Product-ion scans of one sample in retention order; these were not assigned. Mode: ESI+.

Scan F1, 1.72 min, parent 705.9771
- 169.0967/88
- 204.0840/62
- 268.9179/96
- 268.9935/59
- 269.7576/85
- 288.9287/62
- 317.0236/76
- 331.9541/82
- 337.0935/59
- 364.8600/91
- 402.0278/62
- 402.9001/116
- 408.0569/59
- 410.8892/65
- 416.8615/94
- 437.8801/71
- 455.9915/96
- 459.0762/68
- 466.4389/99
- 475.2238/59
- 484.4359/91
- 518.0173/74
- 535.6897/85
- 564.1957/79
- 572.6885/68
- 602.0084/82
- 621.9655/59
- 623.0325/110
- 632.7998/65
- 642.8984/79
- 644.0089/1000
- 645.0207/221
- 677.9976/85
- 685.8420/59
- 702.6187/79
- 705.9773/178

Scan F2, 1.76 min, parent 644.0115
- 83.0233/14
- 160.9693/20
- 171.9438/12
- 189.0786/15
- 204.9716/14
- 207.0520/12
- 237.0162/15
- 241.0327/15
- 252.0311/14
- 302.9393/21
- 304.0487/14
- 309.9518/13
- 331.0719/14
- 333.1794/18
- 348.9568/12
- 373.4464/21
- 374.9824/14
- 396.9513/22
- 413.1059/13
- 451.9433/13
- 486.1471/13
- 488.1242/14
- 500.7434/13
- 511.9054/15
- 518.0151/13
- 530.3693/14
- 539.9991/14
- 551.9701/14
- 553.7949/15
- 563.0652/12
- 597.9307/21
- 602.0228/55
- 612.2919/17
- 641.0036/101
- 642.2713/13
- 644.0093/1000

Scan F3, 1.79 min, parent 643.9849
- 126.0564/112
- 138.0559/108
- 237.9198/99
- 262.0116/99
- 298.9858/130
- 309.1540/103
- 309.3311/148
- 340.0647/117
- 350.9283/126
- 370.3222/139
- 377.1030/99
- 380.6588/170
- 389.2083/121
- 394.9486/126
- 407.7229/148
- 409.9744/112
- 418.2062/117
- 477.9843/161
- 479.2342/108
- 479.7019/139
- 486.0807/117
- 499.9968/166
- 500.9260/103
- 546.2462/148
- 557.0942/99
- 580.1684/108
- 587.0311/108
- 601.9501/206
- 602.0264/561
- 602.9706/112
- 624.0794/103
- 631.0013/112
- 640.9235/103
- 641.0087/1000
- 641.4976/363

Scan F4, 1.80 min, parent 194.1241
- 84.0828/179
- 106.0528/276
- 131.0028/130
- 134.1018/154
- 135.0448/1000
- 136.0079/203
- 146.9971/268
- 170.9934/163

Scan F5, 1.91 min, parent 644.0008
- 126.0538/136
- 135.0362/162
- 169.9646/169
- 186.0697/162
- 190.0427/143
- 204.0872/266
- 212.9809/175
- 242.9608/143
- 284.9909/188
- 294.0352/162
- 333.0566/318
- 333.9186/208
- 343.0417/149
- 355.1101/214
- 370.9995/149
- 381.1822/162
- 399.9975/169
- 477.9853/188
- 518.0090/169
- 518.7589/188
- 519.9972/162
- 522.0120/149
- 540.0081/188
- 565.7828/149
- 571.1318/156
- 575.0545/227
- 602.0153/455
- 619.9594/162
- 625.3854/195
- 625.9628/169
- 629.4059/149
- 639.9918/201
- 640.9050/149
- 640.9594/162
- 641.0006/1000
- 641.7263/305

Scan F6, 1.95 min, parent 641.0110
- 168.0656/246
- 185.9487/137
- 197.0611/137
- 201.1220/142
- 206.9261/120
- 229.0704/120
- 265.9428/262
- 275.1017/202
- 306.0564/186
- 311.1580/186
- 350.9829/137
- 362.0992/126
- 363.9196/120
- 390.4611/175
- 397.1612/158
- 401.7030/126
- 415.9802/126
- 436.9912/120
- 451.1239/186
- 460.7673/142
- 480.1711/158
- 516.8658/262
- 520.0167/148
- 535.1353/126
- 540.7561/169
- 547.9904/175
- 566.5360/164
- 595.1987/175
- 599.0928/169
- 602.0173/574
- 602.9748/137
- 615.1479/202
- 626.3034/131
- 637.9875/142
- 639.0098/131
- 641.0088/1000

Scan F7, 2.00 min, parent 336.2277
- 105.9792/152
- 114.0909/174
- 124.0836/297
- 133.0858/225
- 139.1093/159
- 147.1111/159
- 149.0172/188
- 174.0689/188
- 188.9621/167
- 202.9655/181
- 203.0894/138
- 205.0342/159
- 206.1167/688
- 218.9909/188
- 246.1635/138
- 250.9296/196
- 257.0306/348
- 263.0320/145
- 267.1739/123
- 272.0798/203
- 274.0057/181
- 277.1732/232
- 311.1877/159
- 312.9259/203
- 313.2051/246
- 318.1722/196
- 319.1540/167
- 319.1931/362
- 320.2104/217
- 336.2252/1000

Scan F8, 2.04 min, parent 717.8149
- 126.0584/147
- 138.0551/764
- 142.0574/89
- 144.0640/69
- 168.0674/271
- 186.0808/193
- 204.0882/571
- 205.0912/135
- 205.1331/76
- 209.9475/76
- 226.1176/91
- 230.1178/86
- 233.1284/109
- 345.1725/71
- 366.1398/1000
- 367.1451/185
- 368.1340/122
- 434.0511/99
- 504.8894/71
- 544.0521/76
- 545.2972/89
- 556.7725/76
- 569.5917/84
- 586.7277/86
- 589.3033/152
- 608.2294/69
- 615.0982/71
- 622.0284/269
- 622.4764/74
- 623.6074/99
- 636.7943/122
- 676.9034/96
- 704.3594/284
- 705.2983/74
- 705.3406/69
- 705.3790/102

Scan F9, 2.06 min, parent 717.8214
- 84.0426/59
- 86.0971/64
- 138.0537/487
- 139.0572/147
- 144.0668/175
- 168.0645/471
- 186.0771/246
- 199.1095/61
- 204.0858/732
- 230.0982/64
- 264.1370/61
- 281.1713/61
- 288.1409/68
- 366.1397/1000
- 367.1521/204
- 379.0063/70
- 410.0962/68
- 416.1449/61
- 426.2524/118
- 428.2320/79
- 431.2692/77
- 453.9546/64
- 461.2493/118
- 478.7895/64
- 485.5845/64
- 533.0984/86
- 546.0714/75
- 555.7673/101
- 572.3015/79
- 579.3046/86
- 589.2883/118
- 609.3457/72
- 622.0255/149
- 675.3163/61
- 704.3572/397
- 705.3569/281

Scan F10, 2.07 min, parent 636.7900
- 84.0461/124
- 126.0585/233
- 127.0594/78
- 138.0545/311
- 144.0707/134
- 168.0645/239
- 186.0783/236
- 196.0811/87
- 204.0864/1000
- 205.0894/189
- 230.1100/106
- 231.0146/102
- 242.9486/137
- 263.0712/81
- 273.1193/96
- 276.0886/90
- 330.9437/90
- 332.0277/102
- 337.2063/118
- 360.1868/93
- 367.1614/84
- 372.1546/90
- 376.0783/109
- 409.2220/93
- 418.3335/84
- 464.1529/96
- 493.0361/81
- 506.2447/84
- 510.7757/90
- 524.4354/99
- 529.9127/99
- 543.2366/140
- 551.2599/96
- 589.3236/149
- 591.6036/84
- 602.0226/388

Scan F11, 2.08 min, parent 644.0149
- 75.0443/30
- 136.0825/43
- 144.0696/32
- 167.9461/39
- 170.0647/25
- 204.0982/43
- 226.0230/33
- 260.1040/26
- 331.1539/33
- 339.2133/26
- 395.0967/38
- 438.9449/33
- 443.0442/29
- 450.0038/35
- 450.9292/36
- 453.5062/26
- 455.9863/29
- 462.1862/27
- 476.1300/27
- 496.8171/26
- 513.1972/38
- 524.4258/52
- 536.4911/49
- 538.0105/63
- 543.0128/32
- 544.7195/40
- 546.8060/29
- 560.1920/39
- 565.0415/40
- 573.9454/30
- 575.9589/32
- 599.9103/31
- 602.0244/126
- 641.0006/187
- 641.9905/30
- 644.0097/1000

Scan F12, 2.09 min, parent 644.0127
- 126.0504/30
- 138.0521/23
- 178.0545/25
- 183.0760/23
- 205.0565/22
- 214.1552/19
- 236.1695/24
- 247.9387/26
- 267.9407/20
- 297.0665/26
- 305.1805/27
- 313.1088/20
- 324.9691/24
- 332.1976/21
- 350.1149/29
- 355.1334/20
- 420.2224/21
- 433.9630/26
- 435.9575/24
- 438.1122/24
- 457.3822/34
- 517.4476/22
- 518.0128/33
- 541.9910/39
- 551.1461/26
- 575.1920/19
- 602.0183/147
- 602.5123/27
- 603.0228/25
- 609.3738/19
- 622.0287/35
- 633.0562/22
- 641.0024/212
- 641.2485/19
- 641.9884/19
- 644.0100/1000

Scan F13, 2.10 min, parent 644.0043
- 138.0593/17
- 150.0594/30
- 170.8441/27
- 174.0421/18
- 204.0847/25
- 207.9322/19
- 223.1479/19
- 247.9331/17
- 335.9380/18
- 338.8874/19
- 346.0843/23
- 351.0163/23
- 373.9281/19
- 407.4806/21
- 411.2435/23
- 413.0832/20
- 421.1374/17
- 471.6877/19
- 472.0899/17
- 492.5277/31
- 503.6996/18
- 505.1523/20
- 506.9509/19
- 524.5497/19
- 562.6010/20
- 563.0603/19
- 571.7328/21
- 582.0147/25
- 601.9302/19
- 602.0186/52
- 622.0199/28
- 640.9157/34
- 641.0060/173
- 641.0556/36
- 641.4954/42
- 644.0119/1000

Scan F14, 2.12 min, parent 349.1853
- 86.0951/101
- 119.0164/72
- 156.0246/88
- 164.8743/62
- 168.0789/131
- 178.0274/98
- 192.0915/108
- 197.0785/59
- 203.0741/82
- 213.0731/137
- 214.9257/52
- 246.9181/72
- 263.2340/78
- 289.9415/62
- 291.9974/69
- 297.6895/69
- 313.1999/59
- 326.0987/65
- 328.0254/98
- 329.9666/69
- 332.9384/56
- 347.0221/52
- 349.1835/1000

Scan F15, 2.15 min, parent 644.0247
- 91.0382/184
- 116.0724/170
- 126.0581/184
- 168.0630/156
- 173.1255/190
- 188.1088/184
- 193.0233/177
- 249.8949/150
- 264.9438/190
- 274.0948/442
- 276.9804/265
- 292.0965/150
- 303.0195/184
- 304.9891/197
- 326.0426/163
- 364.9696/156
- 397.2150/184
- 414.7293/197
- 427.1196/313
- 435.3779/170
- 457.9822/163
- 462.2388/197
- 474.9530/163
- 480.8984/184
- 501.9718/170
- 512.4949/231
- 518.0019/197
- 528.7350/170
- 542.8683/197
- 553.7216/184
- 564.3928/231
- 582.3838/156
- 602.0193/762
- 619.9799/204
- 641.0074/1000
- 641.5075/374

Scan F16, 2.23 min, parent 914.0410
- 135.0047/64
- 168.0641/151
- 271.0315/143
- 273.9426/66
- 282.0277/69
- 293.0124/1000
- 294.0121/102
- 295.0063/355
- 295.1559/64
- 301.0795/64
- 311.0211/161
- 360.0231/74
- 442.9900/90
- 477.7627/64
- 486.0223/74
- 499.9724/92
- 500.9292/84
- 506.9516/64
- 517.8486/64
- 523.3265/66
- 528.0760/69
- 555.9948/107
- 621.6859/61
- 643.8918/77
- 644.0046/64
- 664.9224/74
- 666.6269/84
- 678.7078/66
- 679.5818/61
- 716.6592/100
- 752.1956/64
- 800.5198/82
- 834.3835/61
- 839.4026/61
- 856.0858/72
- 908.3198/66

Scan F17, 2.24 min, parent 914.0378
- 128.0450/66
- 156.0084/55
- 168.0645/68
- 186.0712/50
- 271.0263/61
- 293.0158/1000
- 294.0252/313
- 311.0287/160
- 326.9839/66
- 337.0963/74
- 387.1160/79
- 457.9546/57
- 487.0658/68
- 510.3158/48
- 521.0490/50
- 535.9846/63
- 562.9135/53
- 566.2435/74
- 571.5671/57
- 601.4023/63
- 609.0052/94
- 612.8500/68
- 622.0345/63
- 626.7662/77
- 644.0169/287
- 653.7841/61
- 663.2240/81
- 666.5332/55
- 669.9314/70
- 680.9622/72
- 699.0972/59
- 718.9572/53
- 724.5596/72
- 731.2853/53
- 750.2718/53
- 762.0322/55

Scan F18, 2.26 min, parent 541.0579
- 110.0604/34
- 155.8700/26
- 155.9865/31
- 156.0110/305
- 156.0965/26
- 157.0181/53
- 158.0095/85
- 168.0751/36
- 217.1370/28
- 237.1283/33
- 271.0327/1000
- 271.1324/58
- 272.0302/119
- 273.0042/31
- 273.0426/31
- 284.0094/34
- 321.0630/26
- 326.9799/28
- 341.2043/25
- 345.0041/77
- 351.9576/25
- 363.1253/36
- 366.9801/35
- 424.0184/25
- 431.9113/40
- 462.9545/43
- 466.8643/40
- 469.4532/40
- 470.2252/38
- 474.9248/40
- 475.9755/35
- 507.4891/31
- 511.2592/31
- 515.9149/26
- 519.4983/29
- 539.3163/38

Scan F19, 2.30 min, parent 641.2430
- 91.0354/195
- 111.0418/257
- 112.0508/283
- 136.0390/257
- 138.0548/248
- 144.0636/425
- 145.0668/248
- 155.9586/195
- 188.0356/195
- 203.9411/257
- 213.0362/239
- 252.9205/212
- 254.9296/292
- 257.9222/239
- 268.0018/195
- 277.0103/212
- 280.9460/257
- 286.9323/212
- 308.9421/221
- 313.0100/221
- 324.1269/239
- 351.9605/230
- 352.9605/283
- 363.1640/203
- 365.1903/257
- 384.9338/301
- 422.1145/212
- 438.9256/274
- 478.1810/230
- 483.1949/248
- 487.1818/195
- 520.9730/221
- 554.7021/212
- 594.8805/230
- 602.0012/257
- 641.2451/1000

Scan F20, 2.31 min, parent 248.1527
- 91.0533/92
- 105.0322/46
- 107.0523/151
- 112.1065/66
- 119.0205/49
- 119.0507/141
- 144.1040/79
- 146.0641/64
- 147.0434/69
- 149.0121/56
- 152.0590/77
- 155.1193/445
- 159.0087/69
- 172.1440/72
- 178.0406/69
- 179.0878/87
- 189.0585/74
- 194.0741/49
- 195.0299/43
- 197.0960/95
- 198.9696/72
- 202.0233/61
- 204.0271/51
- 209.9192/49
- 210.0709/207
- 211.1106/79
- 225.0916/1000
- 226.0775/90
- 226.0962/95
- 227.1446/271
- 228.1028/79
- 229.1324/61
- 229.2051/299
- 230.1981/54
- 248.1527/570

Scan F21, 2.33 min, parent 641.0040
- 113.0727/148
- 115.0327/108
- 116.0704/246
- 145.0240/108
- 186.0710/138
- 196.2488/197
- 201.1250/163
- 204.0722/153
- 207.0659/153
- 230.9311/133
- 254.9298/113
- 270.0630/182
- 278.1014/212
- 289.9516/172
- 312.9982/108
- 323.0951/143
- 324.1843/108
- 337.1154/133
- 411.8282/123
- 415.0721/118
- 437.9682/123
- 443.0348/118
- 455.9815/153
- 462.6502/172
- 477.7103/148
- 495.1312/128
- 526.1492/138
- 557.2834/158
- 569.2015/123
- 581.9691/158
- 582.3026/113
- 602.0159/463
- 617.9622/236
- 622.0344/138
- 637.9855/177
- 641.0012/1000

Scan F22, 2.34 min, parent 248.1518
- 84.0467/34
- 101.0701/74
- 104.0620/29
- 105.0526/31
- 107.0462/36
- 112.1147/99
- 113.0734/43
- 119.0493/95
- 120.0599/75
- 129.1407/59
- 133.0657/33
- 155.1181/350
- 156.1164/49
- 160.9984/39
- 175.1210/32
- 179.0503/36
- 181.0631/77
- 182.0736/44
- 197.0588/31
- 203.1979/33
- 210.0433/32
- 210.0672/147
- 211.0759/36
- 212.1762/59
- 213.0394/43
- 223.0761/36
- 225.0913/1000
- 226.0933/215
- 227.0998/56
- 227.1532/34
- 229.1447/52
- 229.2026/434
- 230.2168/63
- 232.1277/31
- 240.1434/74
- 248.1516/998

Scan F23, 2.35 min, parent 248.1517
- 84.0794/26
- 91.0554/31
- 107.0461/34
- 112.1114/125
- 117.1036/21
- 119.0490/91
- 120.0568/54
- 129.1416/52
- 131.0428/33
- 155.1182/275
- 156.1122/18
- 156.1241/19
- 163.0393/25
- 164.0394/16
- 165.0740/15
- 172.1518/17
- 173.1131/16
- 178.0781/21
- 198.0616/17
- 203.2240/35
- 206.9388/14
- 210.0667/33
- 211.0719/20
- 211.1164/14
- 212.1722/23
- 225.0907/574
- 226.0941/149
- 227.0925/16
- 227.1447/49
- 229.2027/387
- 230.2094/49
- 231.2042/25
- 239.1091/40
- 240.1405/38
- 240.2657/15
- 248.1513/1000

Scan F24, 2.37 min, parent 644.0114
- 207.9492/25
- 217.1498/34
- 227.9928/27
- 229.1516/24
- 232.9245/24
- 246.9339/25
- 261.0106/32
- 274.9338/52
- 305.0358/26
- 335.1629/35
- 336.7614/36
- 337.1989/24
- 355.9245/27
- 366.1496/42
- 368.0597/24
- 371.6809/24
- 372.1097/25
- 382.0395/26
- 410.9078/25
- 457.9455/29
- 487.1219/43
- 495.2899/53
- 497.9130/34
- 498.0705/32
- 518.0076/54
- 538.0074/36
- 539.1266/27
- 539.9907/31
- 540.9792/28
- 544.5309/28
- 568.2048/25
- 602.0271/62
- 640.0100/35
- 641.0000/181
- 641.6876/34
- 644.0106/1000

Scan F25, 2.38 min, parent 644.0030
- 148.9281/30
- 167.1041/31
- 186.0765/33
- 203.1060/31
- 225.9983/28
- 243.9384/30
- 262.0411/34
- 298.7157/54
- 309.9859/32
- 333.2122/32
- 380.8245/36
- 383.1217/45
- 414.2505/45
- 421.4892/42
- 434.9259/31
- 455.9889/38
- 460.9562/44
- 472.5131/38
- 480.9906/44
- 495.3000/53
- 497.6008/29
- 514.7109/29
- 527.2023/32
- 540.0134/34
- 562.8756/30
- 573.0507/31
- 582.0250/55
- 602.0399/64
- 602.3508/38
- 603.0372/34
- 641.0099/168
- 641.2512/39
- 641.3064/32
- 641.5054/101
- 642.3442/39
- 644.0098/1000

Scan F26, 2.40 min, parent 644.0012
- 114.1032/54
- 182.0804/41
- 214.9185/51
- 272.0504/61
- 286.3257/46
- 304.9980/34
- 306.9382/49
- 314.1724/44
- 334.0874/39
- 358.1192/59
- 402.4662/49
- 455.3069/47
- 455.9605/44
- 456.0340/49
- 477.9861/79
- 482.2283/34
- 485.6678/42
- 495.3098/37
- 498.8426/35
- 514.8940/37
- 521.9794/41
- 522.8294/34
- 523.9810/35
- 528.4562/41
- 532.9973/37
- 579.2458/37
- 602.0189/209
- 623.0553/42
- 630.9846/37
- 639.7593/46
- 641.0072/269
- 641.5018/47
- 641.5796/41
- 641.7346/51
- 642.0190/35
- 644.0099/1000

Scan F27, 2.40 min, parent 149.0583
- 75.1106/65
- 105.0344/160
- 116.9554/47
- 120.9856/47
- 121.0665/412
- 125.1001/181
- 132.0049/140
- 137.8477/56
- 140.9510/71
- 149.0599/1000

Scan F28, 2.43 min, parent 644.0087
- 138.0512/36
- 170.9375/49
- 186.0760/40
- 223.1096/39
- 242.8929/39
- 292.0187/34
- 311.9475/52
- 320.1226/63
- 331.2088/46
- 333.1595/63
- 337.2101/37
- 374.9140/46
- 378.9517/33
- 384.2072/34
- 400.8601/60
- 403.7843/39
- 411.9594/34
- 416.3513/37
- 427.4449/52
- 447.9180/36
- 480.0149/49
- 482.0129/37
- 502.9964/37
- 521.9851/34
- 528.3184/54
- 582.0362/34
- 601.9700/62
- 602.0214/60
- 604.0286/40
- 609.2938/39
- 635.9137/37
- 641.0011/272
- 641.1271/36
- 641.5034/90
- 642.0034/70
- 644.0122/1000

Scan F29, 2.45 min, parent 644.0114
- 186.0716/39
- 229.9577/50
- 270.9425/38
- 306.9464/60
- 333.9520/39
- 337.9229/43
- 365.1505/50
- 404.3921/43
- 405.9223/44
- 422.9865/39
- 446.6645/67
- 450.7398/44
- 477.1289/67
- 477.1906/72
- 487.9656/44
- 489.8238/51
- 494.9557/63
- 507.0734/48
- 517.9944/55
- 521.2809/53
- 525.0973/38
- 533.6273/56
- 539.2391/51
- 557.9428/55
- 562.0311/43
- 564.7876/39
- 585.1515/41
- 602.0315/164
- 603.0228/63
- 609.0905/53
- 622.0334/79
- 635.8045/48
- 641.0118/198
- 641.5129/99
- 642.0009/39
- 644.0092/1000

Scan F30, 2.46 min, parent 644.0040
- 80.8802/25
- 85.0293/21
- 118.0730/23
- 138.0537/21
- 157.0631/23
- 167.9627/26
- 196.0815/22
- 230.1645/24
- 252.8853/22
- 322.8955/26
- 355.9020/23
- 371.7092/32
- 420.0354/24
- 433.6530/21
- 434.1162/25
- 437.9886/21
- 438.2176/24
- 450.1523/29
- 456.0202/23
- 462.8595/24
- 474.0618/36
- 486.0688/29
- 540.9944/28
- 541.7444/33
- 556.1992/23
- 562.0059/28
- 564.3803/24
- 564.8909/21
- 580.8497/27
- 602.0222/50
- 607.1011/27
- 641.0106/199
- 641.4988/64
- 642.0034/113
- 642.1530/24
- 644.0120/1000

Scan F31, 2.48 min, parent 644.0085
- 138.0531/38
- 168.0016/36
- 170.0199/41
- 171.1439/42
- 183.1476/33
- 185.0093/32
- 203.0152/36
- 203.0992/41
- 237.0839/42
- 245.9318/39
- 253.0767/36
- 287.9195/41
- 327.9566/46
- 394.1280/39
- 400.9513/32
- 413.0215/35
- 417.1231/46
- 435.9680/32
- 455.9880/33
- 457.2366/42
- 467.8120/33
- 480.5325/43
- 529.6077/32
- 554.4001/33
- 578.8016/54
- 582.0125/56
- 594.2444/35
- 602.0258/111
- 607.9929/42
- 622.0203/65
- 636.5601/33
- 641.0008/109
- 641.5054/59
- 642.4106/33
- 642.4935/39
- 644.0137/1000

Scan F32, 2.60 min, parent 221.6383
- 100.0732/28
- 107.0500/1000
- 108.0526/110
- 109.0527/24
- 113.1335/47
- 121.0664/32
- 146.1647/41
- 149.0603/49
- 163.0380/23
- 167.0275/24
- 172.0440/37
- 173.0490/43
- 175.0937/52
- 199.0686/47
- 206.0841/60
- 206.1174/428
- 207.1200/55
- 215.0206/21
- 216.9691/31

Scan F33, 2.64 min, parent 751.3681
- 85.0300/24
- 109.0275/24
- 126.0545/47
- 138.0551/379
- 139.0615/49
- 144.0671/78
- 168.0655/456
- 171.1119/40
- 181.0984/67
- 186.0764/114
- 187.0821/36
- 187.1442/30
- 199.1060/97
- 199.1812/38
- 204.0869/551
- 205.0904/54
- 228.1404/32
- 266.1847/31
- 294.1844/69
- 312.1982/62
- 366.0762/32
- 366.1395/1000
- 367.1440/79
- 425.2686/31
- 440.2270/25
- 520.3417/43
- 545.2949/272
- 546.2966/83
- 569.2094/30
- 589.3084/47
- 589.8119/52
- 670.3436/79
- 670.8385/50
- 731.2668/48
- 732.2708/32
- 751.3662/43

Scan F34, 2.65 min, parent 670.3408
- 84.0455/60
- 126.0552/198
- 138.0538/430
- 144.0665/108
- 168.0655/299
- 186.0782/289
- 187.0807/77
- 199.1070/185
- 200.1091/58
- 204.0863/1000
- 205.0933/102
- 228.1355/71
- 241.9445/60
- 267.1077/62
- 294.1812/112
- 312.1930/85
- 313.0702/62
- 324.9858/62
- 339.2128/58
- 340.0010/67
- 364.1320/62
- 426.2421/92
- 427.2282/114
- 438.7037/60
- 445.2294/58
- 475.9980/75
- 492.2321/60
- 545.2980/160
- 546.3066/156
- 551.2858/56
- 569.2117/87
- 581.1547/56
- 621.9827/118
- 622.0267/362
- 623.0624/85
- 663.3763/69

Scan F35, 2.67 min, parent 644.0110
- 99.0460/37
- 101.0683/41
- 110.0699/68
- 145.0493/70
- 182.0335/39
- 201.0896/60
- 204.0038/43
- 215.1375/58
- 228.0696/48
- 228.9757/37
- 245.0155/43
- 248.9758/39
- 299.1400/43
- 332.1642/37
- 381.9036/51
- 382.9624/61
- 387.2325/44
- 402.0195/41
- 410.1746/54
- 428.0515/46
- 454.6936/41
- 499.8414/49
- 539.2872/43
- 539.9916/58
- 545.2521/63
- 578.1109/48
- 597.1240/65
- 602.0258/165
- 604.8171/46
- 616.5035/41
- 619.8016/39
- 625.2740/77
- 631.0154/61
- 641.0115/230
- 641.2239/48
- 644.0146/1000

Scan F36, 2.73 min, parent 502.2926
- 84.0742/88
- 137.0599/312
- 171.1461/61
- 175.9852/61
- 183.1451/85
- 190.0499/152
- 199.0933/64
- 199.1736/64
- 235.1225/96
- 236.1272/616
- 237.1333/67
- 238.1390/75
- 250.1454/85
- 257.0863/72
- 276.9691/85
- 306.2096/93
- 319.6529/64
- 324.2227/85
- 326.0931/69
- 332.0243/83
- 336.9552/83
- 344.8611/64
- 351.0409/64
- 371.0948/69
- 372.1297/69
- 377.0242/64
- 385.0652/72
- 397.0891/64
- 413.1463/75
- 432.0547/72
- 466.2596/77
- 470.2105/64
- 485.2737/112
- 499.2570/104
- 500.3150/69
- 502.2953/1000

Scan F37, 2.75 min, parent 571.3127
- 122.0757/54
- 146.0592/67
- 147.0429/52
- 156.0775/51
- 159.1186/47
- 173.0762/43
- 201.0552/43
- 205.1313/122
- 206.0732/47
- 206.1160/288
- 207.1219/49
- 212.1014/49
- 216.0817/45
- 220.1291/52
- 221.1250/51
- 223.1465/52
- 276.2025/45
- 285.0753/86
- 289.0495/45
- 293.1299/64
- 296.2280/49
- 297.0836/45
- 316.1178/64
- 360.2309/84
- 360.7875/62
- 361.2336/71
- 405.2470/96
- 415.1541/73
- 425.2454/51
- 438.8492/47
- 491.7485/49
- 495.5574/75
- 569.0862/49
- 569.3124/1000
- 569.8094/54
- 571.3075/288

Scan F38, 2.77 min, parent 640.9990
- 86.0981/173
- 167.0689/130
- 177.0594/253
- 185.1261/161
- 207.0529/247
- 215.1410/130
- 251.1465/148
- 281.7755/198
- 307.2021/167
- 324.1487/148
- 325.1670/142
- 337.0928/179
- 337.2055/130
- 364.0418/198
- 366.1336/142
- 373.9531/136
- 376.9744/179
- 381.2491/167
- 383.4092/136
- 392.1844/136
- 432.9204/136
- 447.1001/148
- 512.2090/179
- 524.2972/161
- 526.0529/222
- 528.2803/142
- 560.0773/185
- 578.0290/154
- 580.1946/210
- 581.9109/136
- 582.0303/321
- 601.8820/198
- 602.0207/494
- 622.0332/216
- 639.2941/136
- 641.0079/1000

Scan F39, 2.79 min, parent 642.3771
- 142.0676/213
- 150.0367/189
- 187.1063/480
- 189.1169/189
- 195.0789/205
- 206.0561/181
- 235.0861/299
- 242.1517/291
- 312.1841/299
- 313.0609/441
- 313.9319/205
- 327.1760/197
- 328.1485/181
- 328.8948/181
- 342.2165/205
- 400.7729/283
- 426.1421/220
- 449.1229/181
- 456.2845/496
- 475.9937/346
- 484.6681/181
- 500.0035/252
- 567.0994/244
- 570.1030/181
- 602.0195/1000
- 602.9866/220
- 622.0231/268
- 635.1823/299
- 638.8486/378
- 639.9365/260
- 640.3467/276

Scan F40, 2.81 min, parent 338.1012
- 86.0928/612
- 91.0503/408
- 99.0961/469
- 120.0804/449
- 129.0996/469
- 130.0642/694
- 137.0732/592
- 143.1179/714
- 147.0781/347
- 149.0574/530
- 171.1245/796
- 172.1176/490
- 177.0571/367
- 181.0251/347
- 186.1339/796
- 192.0759/571
- 204.0491/490
- 206.0994/347
- 214.0924/632
- 215.0371/469
- 219.0034/653
- 223.1055/428
- 239.1324/449
- 240.0731/1000
- 261.1571/408
- 263.0056/653
- 267.0728/469
- 272.9447/551
- 274.1737/388
- 287.1281/449
- 296.9141/469
- 297.0653/408
- 300.9872/653
- 305.1366/388
- 326.9228/347
- 331.2185/449

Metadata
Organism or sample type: Homo sapiens
MS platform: impact
Study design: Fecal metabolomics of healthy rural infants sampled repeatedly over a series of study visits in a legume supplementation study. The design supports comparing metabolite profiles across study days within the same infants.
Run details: material: feces; clinical group: healthy; method: C18 reverse phase, ESI positive, Maxis Impact HD; time: day 6; extract: ethanol-water (9:1)
Study: Malawi Legume Study
